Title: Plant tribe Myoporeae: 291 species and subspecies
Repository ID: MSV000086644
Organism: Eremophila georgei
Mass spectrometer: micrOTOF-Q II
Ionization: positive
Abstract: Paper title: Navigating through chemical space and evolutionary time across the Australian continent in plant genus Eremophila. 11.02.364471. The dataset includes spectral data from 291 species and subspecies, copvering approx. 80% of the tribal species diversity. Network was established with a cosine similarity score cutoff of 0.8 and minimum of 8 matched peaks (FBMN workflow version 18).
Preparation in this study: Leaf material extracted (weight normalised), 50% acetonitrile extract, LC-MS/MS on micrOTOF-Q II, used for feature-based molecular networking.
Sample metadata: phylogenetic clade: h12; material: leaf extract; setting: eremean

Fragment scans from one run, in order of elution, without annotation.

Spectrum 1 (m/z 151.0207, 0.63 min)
66.019 35
68.019 3
68.982 100
69.984 3
70.981 10
82.012 20
84.011 7
86.994 21
88.988 3
96.989 11
97.988 2
100.025 4
105.004 8
110.009 42
111.010 8
112.008 3
113.005 3
128.020 21
129.022 3

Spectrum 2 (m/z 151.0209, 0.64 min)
66.018 31
67.021 4
68.019 2
68.982 100
69.983 6
70.979 13
82.014 16
83.014 5
86.991 22
88.989 3
96.989 7
100.026 4
105.003 3
110.009 45
111.010 7
112.006 6
128.020 31
146.038 3

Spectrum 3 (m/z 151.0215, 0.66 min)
66.019 22
67.022 2
68.981 100
69.983 11
70.979 9
82.013 19
84.011 3
86.992 29
87.992 3
88.991 3
96.988 12
100.024 4
105.004 3
110.009 44
111.009 6
112.007 4
128.020 23
129.020 2
130.017 2
146.035 2

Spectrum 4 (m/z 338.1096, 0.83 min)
69.033 8
81.034 3
85.028 15
87.044 9
97.034 2
99.044 7
111.043 5
116.045 11
127.040 4
128.034 3
129.055 4
147.066 3
159.052 5
165.074 4
173.044 3
176.070 100
177.074 13
182.053 13
220.127 3
223.086 2

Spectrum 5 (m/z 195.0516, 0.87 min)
65.034 4
77.038 51
78.038 4
79.053 13
81.034 4
81.070 11
91.054 58
92.058 7
93.071 30
95.050 5
103.053 19
105.041 4
105.069 9
107.047 4
108.051 3
109.062 3
119.052 4
121.065 100
122.069 5
131.049 4
132.045 3
149.061 21
150.063 3
152.046 3

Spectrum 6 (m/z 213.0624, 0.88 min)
77.039 19
78.041 5
79.049 10
81.042 16
81.070 23
86.096 7
91.054 20
92.060 5
93.071 23
103.053 13
105.067 8
107.048 13
121.066 100
122.070 7
131.039 7
135.081 12
137.075 6
149.059 36
177.042 8

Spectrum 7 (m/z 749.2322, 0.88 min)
149.060 8
163.060 3
167.069 7
177.054 10
195.065 100
196.069 10
213.076 76
214.078 9
215.090 2
339.111 2
357.119 5
375.132 3

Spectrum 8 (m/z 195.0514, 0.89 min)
65.039 4
77.038 50
78.043 2
79.053 9
81.032 6
81.071 11
91.054 44
92.057 4
93.071 38
94.072 3
95.048 7
102.044 2
103.054 30
104.060 2
105.042 4
105.071 6
107.049 3
119.048 2
121.064 100
122.067 12
131.053 7
132.060 3
134.036 3
135.079 2
149.060 24
159.046 4
162.047 2
177.057 3

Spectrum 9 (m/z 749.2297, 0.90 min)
145.048 2
149.058 7
163.059 2
167.071 8
177.054 10
195.066 100
196.068 9
213.076 83
214.080 9
325.112 2
339.107 3
357.117 5
375.124 3

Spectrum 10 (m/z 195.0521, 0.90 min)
65.038 2
77.039 34
78.042 3
79.054 14
81.034 6
81.068 15
91.054 52
92.057 3
93.070 32
94.074 3
95.050 4
103.054 31
105.045 6
105.069 10
107.048 3
121.065 100
122.069 8
131.053 5
147.044 2
149.060 24
150.066 3
159.044 3
177.056 2

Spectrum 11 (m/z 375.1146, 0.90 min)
69.037 5
73.030 8
81.073 6
93.071 5
105.077 5
109.070 5
121.064 13
122.064 4
127.037 6
149.060 100
150.062 18
151.078 9
159.045 6
167.067 9
177.053 31
178.064 5
179.071 12
195.063 28
196.066 4
197.079 5
213.075 6
215.095 11

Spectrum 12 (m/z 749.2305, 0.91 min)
149.059 9
163.061 2
167.070 6
177.056 10
195.065 100
196.068 10
213.076 87
214.079 8
215.085 2
357.119 3
375.128 3
